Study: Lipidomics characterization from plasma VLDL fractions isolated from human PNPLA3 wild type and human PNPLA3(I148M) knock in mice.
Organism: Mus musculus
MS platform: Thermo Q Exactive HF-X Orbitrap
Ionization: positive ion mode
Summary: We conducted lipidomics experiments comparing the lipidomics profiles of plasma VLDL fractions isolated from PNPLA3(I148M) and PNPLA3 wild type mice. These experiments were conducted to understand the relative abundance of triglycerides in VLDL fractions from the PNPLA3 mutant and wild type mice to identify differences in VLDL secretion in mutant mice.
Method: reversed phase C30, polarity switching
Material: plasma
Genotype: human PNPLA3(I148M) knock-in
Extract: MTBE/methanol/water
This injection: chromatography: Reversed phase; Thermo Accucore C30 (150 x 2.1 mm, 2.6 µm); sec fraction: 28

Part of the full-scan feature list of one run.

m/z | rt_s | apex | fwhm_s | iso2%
304.1753 | 73 | 2.0e5 | 11 | -
227.1643 | 74 | 3.0e5 | 9 | -
258.2065 | 74 | 2.7e5 | 15 | -
277.1776 | 74 | 2.3e5 | 14 | -
256.1543 | 74 | 2.1e5 | 13 | -
264.1807 | 74 | 2.0e5 | 11 | -
263.1620 | 74 | 1.9e5 | 14 | -
309.1309 | 74 | 1.8e5 | 15 | -
283.1890 | 74 | 1.7e5 | 21 | -
383.2042 | 75 | 7.2e5 | 9 | -
293.1089 | 75 | 6.8e5 | 9 | -
378.2487 | 75 | 3.7e5 | 9 | -
209.1537 | 75 | 3.5e5 | 11 | -
237.1850 | 75 | 2.7e5 | 18 | -
361.2221 | 75 | 2.7e5 | 9 | -
269.1729 | 75 | 2.6e5 | 15 | -
279.2175 | 75 | 2.4e5 | 13 | -
223.1694 | 75 | 2.4e5 | 15 | -
293.1723 | 75 | 2.3e5 | 14 | -
256.1909 | 75 | 2.3e5 | 20 | -
284.1855 | 75 | 2.2e5 | 14 | -
253.1793 | 75 | 2.0e5 | 13 | -
378.2124 | 75 | 1.9e5 | 15 | -
207.1703 | 76 | 1.1e6 | 12 | -
250.1778 | 76 | 6.3e5 | 13 | -
272.2221 | 76 | 2.4e5 | 20 | -
528.2809 | 76 | 2.0e5 | 12 | -
244.2270 | 77 | 2.1e5 | 14 | -
295.1537 | 80 | 5.8e5 | 11 | -
376.2593 | 80 | 4.6e5 | 10 | -
340.2117 | 80 | 3.6e5 | 12 | -
312.1802 | 80 | 3.2e5 | 13 | -
283.1670 | 80 | 2.9e5 | 11 | -
436.3171 | 80 | 2.7e5 | 9 | -
277.1431 | 81 | 8.5e5 | 11 | -
393.2861 | 81 | 7.1e5 | 10 | -
230.1905 | 81 | 3.9e5 | 6 | -
255.1955 | 81 | 2.7e5 | 17 | -
306.2904 | 81 | 2.1e5 | 12 | -
338.1960 | 81 | 1.8e5 | 12 | -
299.1829 | 82 | 1.1e6 | 8 | -
255.1566 | 82 | 5.3e5 | 12 | -
294.2277 | 82 | 5.0e5 | 9 | -
338.2535 | 82 | 4.1e5 | 8 | -
343.2097 | 82 | 2.5e5 | 14 | -
277.2012 | 82 | 2.4e5 | 8 | -
242.2115 | 82 | 2.0e5 | 15 | -
302.2328 | 82 | 1.8e5 | 21 | -
208.0395 | 83 | 4.1e5 | 299 | -
432.2382 | 83 | 3.1e5 | 11 | -
285.2057 | 83 | 2.8e5 | 10 | -
271.1881 | 83 | 2.7e5 | 8 | -
310.1646 | 83 | 2.4e5 | 12 | -
307.1883 | 83 | 1.9e5 | 22 | -
249.2061 | 83 | 3.8e5 | 7 | -
271.1693 | 83 | 2.1e5 | 20 | -
266.2326 | 83 | 2.1e5 | 7 | -
415.2116 | 84 | 4.6e5 | 11 | -
353.0786 | 85 | 1.1e6 | 9 | 6
425.2147 | 85 | 4.8e5 | 11 | -
285.2901 | 85 | 4.1e5 | 10 | -
374.1964 | 85 | 1.8e5 | 9 | -
651.2208 | 86 | 6.9e5 | 7 | 14
420.2594 | 86 | 6.8e5 | 11 | -
403.1865 | 86 | 5.4e5 | 9 | -
388.1754 | 86 | 2.3e5 | 10 | -
453.1637 | 86 | 2.3e5 | 7 | -
288.2897 | 88 | 8.0e5 | 13 | -
260.2011 | 88 | 2.2e5 | 6 | -
568.2184 | 88 | 1.9e5 | 14 | -
343.2954 | 89 | 2.3e5 | 7 | -
298.2376 | 89 | 2.2e5 | 10 | -
272.2584 | 90 | 8.3e5 | 11 | -
570.2917 | 90 | 4.2e5 | 14 | -
573.1736 | 90 | 3.3e5 | 14 | -
263.2006 | 90 | 2.7e5 | 9 | -
313.3212 | 90 | 2.5e5 | 10 | -
575.2471 | 90 | 1.8e5 | 14 | -
242.2843 | 92 | 2.6e5 | 9 | -
214.2530 | 92 | 2.2e5 | 9 | -
251.2008 | 92 | 2.0e5 | 21 | -
291.1932 | 92 | 1.8e5 | 18 | -
269.2110 | 93 | 2.8e5 | 18 | -
328.1517 | 94 | 2.8e5 | 11 | -
209.1901 | 94 | 2.0e5 | 8 | -
250.2166 | 94 | 1.9e5 | 8 | -
286.2377 | 95 | 1.9e5 | 40 | -
403.3897 | 97 | 9.5e5 | 9 | -
304.2999 | 98 | 8.9e5 | 13 | -
258.2218 | 98 | 1.8e5 | 8 | -
268.1908 | 99 | 5.3e5 | 9 | -
289.2374 | 99 | 3.6e5 | 8 | -
329.1537 | 100 | 3.9e5 | 11 | -
233.1106 | 102 | 1.8e5 | 7 | -
429.4054 | 104 | 8.6e5 | 12 | -
612.3025 | 104 | 2.0e5 | 15 | -
402.2274 | 105 | 1.8e5 | 10 | -
479.2621 | 106 | 2.6e5 | 12 | -
381.1100 | 107 | 5.7e5 | 10 | -
387.1914 | 107 | 2.4e5 | 10 | -
707.2836 | 107 | 2.0e5 | 9 | -
417.4054 | 107 | 1.9e5 | 10 | -
474.3070 | 107 | 1.8e5 | 12 | -
431.2180 | 108 | 8.5e5 | 10 | -
416.2061 | 108 | 2.0e5 | 10 | -
232.1123 | 110 | 5.9e5 | 8 | -
310.1799 | 111 | 3.6e5 | 10 | -
309.2423 | 112 | 2.1e5 | 12 | -
326.2690 | 112 | 1.8e5 | 12 | -
291.2318 | 113 | 4.6e5 | 12 | -
313.1434 | 113 | 2.5e5 | 10 | -
542.3249 | 117 | 7.1e5 | 12 | -
455.4211 | 117 | 6.6e5 | 12 | -
399.2509 | 117 | 6.6e5 | 10 | -
372.3109 | 117 | 2.6e5 | 10 | -
302.3054 | 117 | 2.3e5 | 77 | -
316.3210 | 117 | 1.8e5 | 23 | -
383.2042 | 118 | 9.3e5 | 10 | -
378.3213 | 118 | 4.2e5 | 10 | -
361.2222 | 118 | 3.2e5 | 10 | -
378.2489 | 118 | 2.7e5 | 10 | -
302.1445 | 118 | 2.0e5 | 9 | -
324.2169 | 119 | 5.2e5 | 10 | -
301.1411 | 121 | 1.1e6 | 9 | -
342.1676 | 121 | 2.9e5 | 8 | -
209.0810 | 122 | 2.5e5 | 10 | -
265.1435 | 122 | 2.1e5 | 10 | -
205.0862 | 122 | 2.0e5 | 10 | -
475.4473 | 123 | 4.5e5 | 8 | -
576.4115 | 124 | 2.0e5 | 12 | -
532.3851 | 124 | 1.9e5 | 11 | -
528.4112 | 127 | 2.7e5 | 11 | -
488.3587 | 127 | 2.2e5 | 10 | -
273.1848 | 127 | 1.9e5 | 12 | -
572.4373 | 127 | 1.9e5 | 12 | -
398.3265 | 128 | 4.2e5 | 12 | -
388.3979 | 130 | 2.4e5 | 9 | -
484.3847 | 131 | 4.0e5 | 12 | -
440.3584 | 132 | 4.0e5 | 12 | -
258.2792 | 132 | 2.4e5 | 13 | -
396.3322 | 133 | 3.4e5 | 11 | -
501.4627 | 133 | 3.7e5 | 14 | -
226.1744 | 135 | 2.1e5 | 123 | -
516.3065 | 136 | 2.3e5 | 11 | -
590.3218 | 137 | 5.0e5 | 11 | -
269.2088 | 137 | 2.4e5 | 11 | -
448.3405 | 137 | 2.0e5 | 13 | -
596.3353 | 138 | 2.3e5 | 8 | -
343.3683 | 138 | 2.3e5 | 12 | -
476.2858 | 139 | 4.4e5 | 10 | -
447.2703 | 140 | 6.5e5 | 10 | -
259.1540 | 140 | 5.0e5 | 11 | -
273.0967 | 140 | 4.3e5 | 10 | -
463.3009 | 140 | 3.0e5 | 11 | -
217.0343 | 140 | 2.2e5 | 11 | -
380.9471 | 140 | 2.1e5 | 68 | -
424.3424 | 141 | 8.4e5 | 10 | -
462.3064 | 141 | 4.0e5 | 11 | -
548.2746 | 141 | 2.1e5 | 12 | -
512.3356 | 141 | 1.9e5 | 9 | -
269.2474 | 142 | 1.8e5 | 25 | -
387.3944 | 142 | 1.0e6 | 10 | -
354.3367 | 145 | 1.9e5 | 52 | -
566.3223 | 146 | 1.0e6 | 11 | -
572.3351 | 146 | 3.1e5 | 13 | -
554.2886 | 147 | 3.2e5 | 10 | -
369.3840 | 148 | 1.9e5 | 14 | -
520.3040 | 149 | 4.9e5 | 11 | -
329.2107 | 149 | 2.1e5 | 10 | -
269.0647 | 149 | 1.8e5 | 62 | -
214.2166 | 150 | 9.5e5 | 47 | -
445.4367 | 150 | 6.1e5 | 8 | -
520.1265 | 150 | 1.9e5 | 9 | -
429.4049 | 152 | 1.8e5 | 11 | -
413.4102 | 154 | 9.6e5 | 28 | -
570.3563 | 154 | 8.1e5 | 14 | -
283.2632 | 154 | 2.1e5 | 19 | -
502.3744 | 156 | 2.6e5 | 14 | -
414.3216 | 160 | 6.5e5 | 11 | -
458.3478 | 160 | 5.3e5 | 13 | -
293.2474 | 161 | 5.6e5 | 22 | -
315.2295 | 161 | 3.1e5 | 23 | -
370.2952 | 163 | 2.8e5 | 11 | -
275.2370 | 163 | 1.9e5 | 11 | -
375.2508 | 163 | 2.0e5 | 10 | -
266.2843 | 163 | 1.8e5 | 12 | -
330.3366 | 166 | 1.1e6 | 8 | -
228.2323 | 167 | 4.0e5 | 9 | -
284.3312 | 171 | 2.6e5 | 9 | -
496.3740 | 173 | 3.2e5 | 6 | -
503.4787 | 176 | 3.2e5 | 10 | -
506.3608 | 176 | 2.3e5 | 10 | -
286.3104 | 178 | 4.4e5 | 9 | -
355.9343 | 179 | 7.4e5 | 94 | -
776.5736 | 179 | 2.4e5 | 16 | -
504.3085 | 179 | 1.8e5 | 9 | -
356.3523 | 179 | 1.1e6 | 8 | -
732.5472 | 179 | 3.9e5 | 19 | -
619.4451 | 179 | 2.0e5 | 11 | -
688.5213 | 181 | 6.2e5 | 15 | -
